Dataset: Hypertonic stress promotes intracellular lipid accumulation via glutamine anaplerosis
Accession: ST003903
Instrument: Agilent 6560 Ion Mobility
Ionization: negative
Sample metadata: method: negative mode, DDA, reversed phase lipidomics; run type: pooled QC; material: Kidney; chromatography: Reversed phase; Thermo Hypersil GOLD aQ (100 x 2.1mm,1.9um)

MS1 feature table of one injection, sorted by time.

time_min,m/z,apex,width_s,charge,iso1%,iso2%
16.32,773.7733,3.9e3,13,-,-,-
16.32,230.9871,3.9e3,4,-,-,-
16.32,563.0257,3.6e3,23,-,-,-
16.32,693.0440,3.5e3,12,-,-,-
16.33,845.6560,5.1e3,4,-,-,-
16.33,380.9971,3.5e3,8,-,-,-
16.33,527.0245,3.5e3,2,-,-,-
16.34,401.0071,5.1e3,15,-,-,-
16.34,319.0022,4.2e3,17,-,-,-
16.35,547.0232,4.3e3,13,-,-,-
16.35,465.0141,3.8e3,18,-,-,-
16.36,537.0226,3.7e3,3,-,-,-
16.36,377.0125,3.6e3,12,-,-,-
16.36,335.0097,3.6e3,16,-,-,-
16.37,962.7577,6.2e3,6,1,70,-
16.37,411.0115,3.8e3,18,-,-,-
16.37,565.0214,3.7e3,15,-,-,-
16.37,379.0075,3.6e3,16,-,-,-
16.38,832.6076,7.4e3,66,-,-,-
16.38,373.0116,4.4e3,7,-,-,-
16.38,771.0400,3.8e3,12,-,-,-
16.38,549.0248,3.5e3,14,-,-,-
16.38,239.0594,7.9e3,6,-,-,-
16.38,803.7822,4.9e3,12,1,53,-
16.38,330.9930,4.0e3,6,-,-,-
16.38,441.0153,3.9e3,8,-,-,-
16.38,735.0481,3.8e3,30,-,-,-
16.39,280.9966,4.0e3,3,-,-,-
16.39,485.0194,3.9e3,8,-,-,-
16.40,165.0405,5.4e3,6,-,-,-
16.40,313.0779,5.0e3,6,-,-,-
16.40,1618.3995,3.9e3,4,1,114,95
16.40,1016.7999,3.6e3,16,-,-,-
16.40,242.9897,3.6e3,7,-,-,-
16.41,845.6622,5.0e3,17,-,-,-
16.41,790.5509,4.1e3,52,-,-,-
16.41,501.0220,3.9e3,33,-,-,-
16.41,269.0012,3.6e3,10,-,-,-
16.41,517.0163,3.5e3,14,-,-,-
16.42,144.9917,5.1e3,113,-,-,-
